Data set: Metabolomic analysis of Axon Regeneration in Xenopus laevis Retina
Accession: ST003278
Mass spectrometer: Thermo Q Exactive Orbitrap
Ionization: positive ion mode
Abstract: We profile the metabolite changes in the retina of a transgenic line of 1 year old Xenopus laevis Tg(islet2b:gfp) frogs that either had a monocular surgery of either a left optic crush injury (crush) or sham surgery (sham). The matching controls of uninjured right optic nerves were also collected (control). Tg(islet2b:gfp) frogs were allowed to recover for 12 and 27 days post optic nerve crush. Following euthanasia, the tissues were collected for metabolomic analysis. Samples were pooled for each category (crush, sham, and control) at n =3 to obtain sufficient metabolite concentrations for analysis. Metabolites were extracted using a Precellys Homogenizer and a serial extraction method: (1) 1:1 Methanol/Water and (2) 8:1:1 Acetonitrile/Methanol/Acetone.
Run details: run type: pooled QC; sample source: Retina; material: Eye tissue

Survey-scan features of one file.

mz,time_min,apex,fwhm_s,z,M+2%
207.2065,4.78,9.0e4,5,-,-
164.1279,4.78,7.9e4,7,-,-
105.1043,4.79,7.2e5,10,-,-
83.0406,4.79,8.4e4,14,-,-
90.0918,4.84,9.2e5,42,1,-
122.0965,4.84,3.9e5,93,-,-
82.0486,4.84,3.7e5,8,1,-
88.1126,4.86,2.3e5,85,-,-
83.0567,4.88,1.3e5,8,-,-
105.1044,4.90,1.1e6,4,-,-
352.1820,4.90,9.1e5,4,1,-
278.0668,4.90,8.8e5,4,2,-
273.1669,4.90,7.4e5,4,1,-
296.2428,4.90,6.9e5,4,-,-
196.2059,4.90,6.2e5,4,1,-
182.1902,4.90,5.4e5,5,1,-
134.1175,4.90,5.3e5,4,-,-
114.1279,4.90,4.8e5,97,-,-
332.3307,4.90,4.8e5,4,1,-
256.2996,4.90,4.4e5,4,-,-
301.2846,4.90,3.0e5,4,-,-
304.2995,4.90,2.9e5,4,-,-
120.1020,4.90,2.6e5,24,-,-
298.3102,4.90,2.5e5,4,-,-
203.9953,4.90,1.7e5,8,-,-
336.2740,4.90,1.7e5,4,-,-
265.1115,4.90,1.7e5,8,-,-
173.1283,4.90,1.6e5,13,-,-
300.3257,4.90,1.5e5,5,-,-
217.1046,4.90,1.5e5,7,-,-
318.2919,4.90,1.5e5,4,-,-
183.1622,4.90,1.4e5,4,-,-
360.3620,4.90,1.4e5,4,-,-
164.1280,4.90,1.3e5,8,-,-
495.3269,4.90,1.3e5,4,-,-
153.0900,4.90,1.3e5,4,-,-
485.3578,4.90,1.3e5,5,-,-
263.0886,4.90,1.2e5,6,-,-
521.3346,4.90,1.2e5,5,-,-
244.0925,4.90,9.7e4,4,-,-
324.2279,4.90,9.3e4,5,-,-
532.3839,4.90,9.3e4,4,-,-
353.1450,4.90,9.2e4,5,-,-
576.4101,4.90,8.5e4,5,-,-
216.1957,4.90,8.2e4,9,-,-
254.1958,4.90,8.2e4,7,-,-
152.1181,4.90,8.1e4,5,-,-
364.3416,4.90,7.9e4,4,-,-
227.0336,4.90,7.4e4,43,-,-
205.9935,4.90,6.7e4,10,-,-
146.9802,4.97,7.7e5,6,1,-
179.1484,4.97,6.3e5,6,-,-
137.1187,4.97,4.2e5,7,1,8
91.1137,4.97,1.7e5,7,-,-
215.1252,4.97,1.3e5,8,-,-
118.1228,5.05,3.8e5,15,-,-
88.0762,5.07,1.8e5,16,-,-
265.1115,5.07,1.3e5,8,1,-
289.1408,5.07,9.3e4,13,-,-
81.0453,5.09,1.3e6,15,-,-
102.1281,5.09,1.0e6,12,-,-
105.1108,5.16,1.3e6,8,-,-
106.9509,5.16,1.2e5,13,-,-
79.9901,5.18,6.9e5,3,1,26
146.9802,5.18,5.8e5,6,-,-
182.0859,5.18,1.3e5,14,-,-
284.3308,5.21,1.1e6,4,1,2
273.1668,5.21,5.6e5,5,-,-
278.0667,5.21,2.6e5,8,2,-
196.2058,5.21,1.4e5,6,-,-
87.0921,5.21,1.3e5,5,-,-
352.1820,5.21,1.3e5,14,-,-
256.2995,5.21,1.1e5,5,1,-
332.3307,5.21,1.0e5,5,-,-
174.9379,5.21,1.0e5,10,-,-
102.1281,5.23,1.3e6,4,-,-
132.0032,5.23,7.1e5,5,1,-
166.1073,5.23,6.2e5,5,1,-
232.1153,5.23,4.2e5,15,1,-
226.9511,5.23,3.4e5,5,-,-
158.9639,5.23,2.6e5,5,-,-
215.1252,5.23,2.5e5,6,1,-
146.0187,5.23,2.4e5,4,-,-
121.0163,5.23,2.1e5,6,-,-
179.1483,5.23,1.5e5,5,-,-
118.0864,5.23,1.5e5,4,-,-
242.9251,5.23,1.4e5,8,-,-
199.9904,5.23,1.3e5,4,-,-
121.9745,5.23,1.3e5,5,-,-
173.0783,5.23,1.1e5,4,-,-
255.1563,5.23,1.0e5,6,-,-
143.0484,5.23,8.8e4,5,-,-
590.3208,5.23,8.7e4,10,1,-
150.0583,5.23,8.6e4,13,-,-
106.0396,5.23,8.2e4,6,-,-
223.1121,5.23,7.6e4,4,-,-
256.9407,5.23,7.4e4,6,-,-
216.9225,5.23,7.2e4,5,-,-
188.9535,5.23,7.2e4,12,-,-
214.0059,5.23,7.2e4,4,-,-
182.0811,5.23,6.9e4,7,-,-
95.0608,5.32,2.3e5,5,-,-
179.1483,5.32,8.4e4,4,-,-
214.0059,5.32,7.8e4,4,-,-
211.0120,5.33,6.7e4,14,-,-
226.9512,5.35,7.5e5,5,1,1
90.9772,5.35,6.5e5,4,-,-
273.1668,5.35,5.9e5,6,1,-
158.9640,5.35,5.2e5,4,1,-
113.1076,5.35,3.8e5,6,-,-
166.1072,5.35,3.1e5,9,-,-
240.9668,5.35,2.9e5,9,1,-
172.9796,5.35,2.6e5,6,1,-
169.9857,5.35,1.7e5,4,-,-
217.1045,5.35,1.6e5,6,-,-
106.0866,5.35,1.5e5,7,-,-
308.9540,5.35,1.2e5,10,-,-
104.9926,5.35,1.1e5,5,-,-
255.1563,5.35,1.1e5,5,1,-
196.2058,5.35,1.0e5,5,1,-
331.2086,5.35,9.0e4,6,1,-
148.0038,5.35,8.1e4,5,-,-
237.9729,5.35,7.7e4,6,-,-
135.0028,5.35,7.3e4,6,-,-
271.1512,5.35,7.2e4,6,1,-
376.9414,5.35,6.8e4,12,-,-
86.0970,5.35,6.8e4,3,-,-
132.0031,5.37,4.1e5,9,-,-
313.1980,5.37,1.3e5,6,1,-
294.9386,5.37,1.1e5,5,-,-
158.9639,5.44,2.1e5,6,-,-
90.9771,5.44,1.7e5,7,-,-
83.0609,5.46,5.4e5,4,-,-
121.0163,5.46,1.5e5,4,-,-
81.9884,5.46,8.2e4,5,-,-
75.1007,5.47,8.3e4,6,-,-
138.1219,5.49,2.5e5,3,-,-
105.0426,5.56,1.4e6,4,-,-
90.9770,5.60,7.4e4,6,-,-
79.9903,5.63,3.1e5,7,-,-
83.0609,5.63,1.1e5,8,-,-
105.0426,5.72,1.3e6,6,-,-
74.0971,5.79,3.9e5,4,-,-
105.0426,5.86,1.1e6,5,-,-
74.0970,5.86,4.6e5,5,-,-
105.0426,6.05,6.3e5,13,1,-
79.9903,6.07,9.9e4,3,-,-
83.0609,6.07,7.0e4,3,1,-
104.1073,6.10,1.4e6,7,1,-
74.0970,6.17,1.7e5,4,-,-
105.0426,6.31,2.6e5,6,1,-
104.1073,6.35,8.9e5,5,1,-
74.0970,6.35,1.7e5,6,-,-
105.0426,6.40,3.6e5,6,-,-
74.0970,6.45,1.4e5,3,-,-
284.3306,6.55,1.7e5,8,1,2
203.2228,6.55,6.7e4,8,1,-
104.1072,6.59,9.5e5,4,1,-
74.0970,6.62,2.0e5,6,-,-
83.0609,6.69,7.0e4,6,-,-
79.9903,6.69,6.9e4,6,-,-
104.1073,6.75,9.0e5,6,-,-
102.0917,6.75,7.0e4,10,-,-
284.3307,6.82,1.8e5,7,1,-
104.1073,7.03,1.0e6,9,-,-
105.0426,7.03,3.4e5,4,-,-
102.0917,7.03,7.1e4,7,-,-
104.1073,7.08,8.1e5,4,-,-
105.0426,7.10,2.3e5,5,-,-
104.1073,7.15,1.1e6,4,1,-
74.0970,7.15,3.6e5,4,1,-
284.3306,7.15,1.7e5,4,1,-
273.1667,7.15,1.6e5,4,1,-
102.0917,7.15,9.1e4,3,-,-
113.1075,7.15,8.4e4,3,-,-
83.0609,7.15,6.8e4,4,-,-
104.1073,7.22,2.4e5,7,-,-
284.3306,7.24,2.3e5,4,1,-
273.1667,7.24,1.8e5,6,1,-
113.1075,7.24,1.0e5,5,-,-
83.0609,7.24,7.5e4,4,-,-
104.1073,7.31,1.2e5,4,-,-
104.1073,7.34,1.2e6,7,1,-
79.9903,7.34,7.6e4,5,-,-
105.0426,7.37,5.8e5,4,1,-
102.0917,7.44,1.2e5,4,1,-
113.1075,7.44,8.5e4,4,1,-
79.9903,7.44,6.8e4,4,-,-
273.1667,7.51,1.6e5,6,1,-
284.3307,7.51,1.6e5,6,1,-
104.1073,7.55,1.2e6,6,1,-
74.0970,7.64,1.2e5,8,-,-
104.1073,7.71,9.0e5,4,1,-
105.0426,7.71,5.0e5,3,1,-
74.0971,7.71,2.9e5,3,1,-
284.3307,7.71,1.5e5,4,1,-
273.1668,7.71,1.4e5,4,-,-
102.0917,7.71,9.8e4,4,1,-
113.1075,7.71,8.4e4,4,1,-
74.0970,7.85,2.8e5,4,-,-
104.1072,7.88,2.6e5,4,-,-
74.0970,7.88,9.7e4,4,-,-
104.1073,7.92,8.8e5,5,1,-
102.0917,7.92,1.0e5,5,1,-
104.1073,7.93,6.5e5,3,1,-
102.0917,8.02,1.6e5,4,1,-
273.1668,8.02,1.5e5,4,1,-
284.3308,8.02,1.3e5,4,1,-
113.1076,8.02,1.2e5,4,1,-
83.0610,8.02,9.0e4,4,1,-
79.9903,8.02,7.7e4,4,-,-
104.1073,8.07,2.1e5,4,-,-
104.1073,8.14,2.5e5,5,-,-
284.3306,8.19,1.3e5,4,1,-
74.0971,8.21,3.7e5,4,1,-
113.1075,8.21,1.2e5,3,1,-
102.0917,8.21,1.1e5,3,1,-
83.0609,8.21,8.2e4,3,-,-
79.9903,8.21,6.7e4,3,-,-
104.1073,8.26,1.9e5,4,-,-
105.0426,8.26,8.7e4,4,-,-
273.1667,8.28,1.3e5,6,1,-
284.3307,8.28,1.3e5,6,-,-
113.1075,8.28,9.8e4,6,1,-
104.1073,8.32,5.3e5,5,1,-
104.1073,8.44,5.0e5,7,-,-
74.0970,8.44,1.7e5,4,-,-
104.1073,8.46,1.7e5,6,-,-
104.1073,8.49,7.1e5,7,1,-
102.0917,8.49,8.9e4,3,-,-
102.0917,8.56,1.4e5,5,1,-
113.1075,8.56,1.2e5,4,1,-
79.9903,8.56,7.0e4,5,-,-
104.1073,8.61,1.4e5,6,-,-
104.1073,8.72,2.2e5,6,-,-
74.0970,8.72,1.5e5,5,1,-
102.0917,8.75,1.4e5,4,1,-
83.0609,8.75,9.1e4,4,-,-
79.9903,8.75,7.2e4,4,-,-
104.1073,8.77,3.5e5,5,1,-
273.1668,8.77,1.8e5,5,1,-
284.3307,8.77,1.2e5,5,1,-
74.0970,8.82,9.0e4,3,-,-
273.1667,8.88,1.2e5,5,-,-
113.1075,8.88,1.1e5,5,-,-
284.3307,8.88,8.4e4,5,1,-
102.0917,8.95,1.1e5,4,1,-
273.1668,8.96,1.3e5,4,1,-
284.3307,8.96,9.6e4,4,1,2
102.0917,9.15,1.2e5,3,-,-
83.0609,9.15,1.1e5,3,-,-
113.1075,9.15,1.1e5,4,-,-
79.9903,9.15,7.2e4,3,-,-
83.0609,9.24,7.5e4,5,-,-
79.9903,9.24,7.2e4,4,-,-
113.1075,9.33,1.5e5,4,1,-
273.1668,9.33,1.4e5,4,1,-
284.3307,9.33,9.7e4,4,1,-
273.1668,9.43,9.2e4,4,1,-
113.1075,9.43,8.5e4,4,1,-
74.0971,9.61,2.7e5,4,1,-
102.0917,9.61,1.3e5,4,-,-
113.1075,9.61,1.1e5,4,1,-
83.0609,9.61,8.0e4,4,-,-
104.1073,9.77,1.8e5,6,-,-
105.0426,9.85,4.3e5,4,1,-
104.1073,9.85,3.8e5,4,1,-
102.0917,9.85,7.5e4,5,1,-
113.1076,9.96,1.2e5,3,-,-
102.0917,9.96,1.2e5,4,1,-
113.1076,10.03,1.2e5,6,1,-
203.2229,10.03,8.1e4,4,1,-
102.0917,10.06,8.4e4,4,-,-
273.1667,10.31,1.6e5,15,-,-
74.0970,10.39,3.2e5,4,1,-
102.0917,10.39,1.4e5,4,1,-
83.0609,10.39,9.4e4,3,-,-
105.0426,10.41,3.6e5,4,1,-
74.0970,10.57,7.3e4,7,-,-
113.1075,10.59,1.2e5,4,1,-
273.1667,10.60,1.5e5,6,1,-
102.0917,10.60,1.2e5,4,1,-
83.0609,10.60,9.0e4,4,-,-
203.2228,10.62,1.1e5,6,1,-
284.3307,10.62,8.1e4,5,1,-
74.0971,10.71,4.0e5,4,1,-
102.0917,10.71,1.6e5,4,1,-
113.1075,10.71,1.5e5,12,-,-
79.9903,10.71,6.7e4,4,-,-
273.1668,10.79,1.2e5,13,-,-
102.0917,10.85,7.2e4,4,-,-
273.1667,10.95,1.9e5,4,1,-
203.2228,10.95,1.2e5,4,1,-
208.0391,10.95,9.6e4,4,-,-
284.3307,10.95,6.9e4,3,1,-
313.1979,10.95,6.7e4,4,-,-
273.1668,11.11,1.6e5,4,1,-
284.3307,11.11,8.1e4,4,1,-
74.0970,11.27,8.3e4,5,-,-
105.0426,11.30,2.6e5,4,-,-
104.1073,11.30,2.1e5,4,1,-
144.9820,11.34,7.4e4,4,-,-
273.1667,11.37,3.9e5,7,1,1
113.1075,11.37,1.6e5,5,1,-
105.0426,11.39,1.5e5,4,-,-
74.0970,11.39,1.2e5,7,-,-
74.0970,11.48,1.2e5,3,-,-
113.1075,11.49,9.5e4,4,-,-
331.2085,11.51,3.3e5,5,1,1
313.1979,11.51,3.1e5,5,1,-
255.1563,11.51,1.1e5,5,1,-
308.2426,11.51,7.2e4,5,-,-
273.1667,11.53,7.2e5,5,1,1
102.0917,11.53,2.1e5,4,1,-
83.0609,11.53,1.2e5,4,-,-
79.9903,11.53,7.8e4,4,-,-
111.0919,11.53,7.0e4,5,1,-
273.1668,11.61,6.1e5,4,1,1
104.1073,11.61,4.8e5,4,1,-
313.1981,11.61,2.3e5,4,1,-
102.0917,11.61,1.6e5,4,1,-
255.1563,11.61,7.7e4,4,1,-
83.0610,11.61,7.3e4,4,-,-
144.9820,11.68,3.9e5,4,1,45
279.0929,11.68,1.3e5,6,1,1
337.1459,11.68,8.3e4,5,-,-
352.1819,11.68,7.9e4,6,1,-
104.1073,11.72,3.3e5,5,-,-
102.0917,11.72,1.1e5,7,1,-
74.0971,11.74,4.1e5,10,-,-
104.1073,11.74,3.8e5,6,-,-
83.0609,11.74,7.1e4,5,-,-
273.1667,11.82,4.1e5,4,1,-
313.1980,11.82,1.8e5,4,1,-
331.2085,11.82,1.5e5,4,1,-
273.1668,11.89,7.8e5,4,1,-
104.1073,11.89,7.6e5,4,1,-
284.3307,11.89,5.6e5,4,1,2
74.0970,11.89,5.4e5,5,-,-
105.0426,11.89,3.9e5,3,1,-
113.1075,11.89,3.1e5,4,1,-
331.2086,11.89,2.9e5,4,1,-
313.1981,11.89,2.9e5,4,1,-
102.0917,11.89,2.1e5,3,1,-
279.0929,11.89,1.3e5,4,1,-
352.1819,11.89,9.6e4,4,1,-
308.2427,11.89,9.4e4,4,1,-
83.0609,11.89,9.3e4,4,-,-
255.1564,11.89,8.3e4,4,-,-
263.0885,11.89,7.8e4,4,1,-
337.1458,11.89,7.2e4,4,1,-
256.2995,11.89,7.0e4,4,1,-
104.1073,11.96,2.0e5,9,-,-
273.1668,11.98,3.4e5,4,1,-
113.1075,11.98,2.0e5,4,1,-
331.2085,11.98,1.2e5,4,1,-
313.1980,11.98,1.1e5,4,1,-
279.0929,11.98,9.2e4,4,1,-
352.1819,11.98,7.6e4,4,1,-
74.0970,12.00,1.6e5,7,-,-
284.3308,12.07,8.9e5,4,1,2
273.1669,12.07,5.8e5,4,1,-
313.1982,12.07,1.8e5,4,1,-
279.0930,12.07,1.7e5,4,1,-
331.2087,12.07,1.7e5,4,1,-
352.1821,12.07,1.4e5,4,1,-
263.0886,12.07,1.2e5,4,1,-
105.1107,12.07,1.1e5,4,-,-
256.2995,12.07,1.1e5,4,1,-
304.2995,12.07,1.0e5,4,1,-
102.1281,12.07,9.4e4,4,1,-
79.9903,12.07,8.6e4,4,-,-
298.3101,12.07,8.5e4,4,1,-
308.2428,12.07,7.4e4,4,1,-
353.1449,12.07,7.3e4,4,1,-
282.3152,12.07,7.2e4,4,1,11
337.1460,12.07,6.8e4,4,1,-
277.1138,12.07,6.7e4,4,-,-
146.9802,12.16,6.7e4,10,-,-
284.3307,12.17,9.7e5,4,1,2
273.1668,12.17,3.6e5,4,1,-
279.0929,12.17,1.7e5,4,1,-
332.3306,12.17,1.6e5,4,1,-
144.9820,12.17,1.6e5,4,-,-
263.0885,12.17,1.5e5,4,1,-
352.1819,12.17,1.4e5,4,1,-
304.2994,12.17,1.1e5,4,1,-
331.2086,12.17,1.0e5,4,1,-
298.3100,12.17,1.0e5,4,1,-
256.2995,12.17,9.9e4,4,1,-
313.1980,12.17,9.7e4,4,1,-
353.1448,12.17,9.5e4,4,1,-
282.3151,12.17,9.1e4,4,1,-
277.1137,12.17,8.5e4,4,1,-
324.1507,12.17,6.9e4,4,1,-
273.1669,12.24,8.5e5,4,1,-
105.0426,12.24,5.4e5,4,1,-
113.1076,12.24,3.8e5,4,1,-
102.0917,12.24,3.7e5,4,1,-
263.0886,12.24,2.7e5,4,1,5
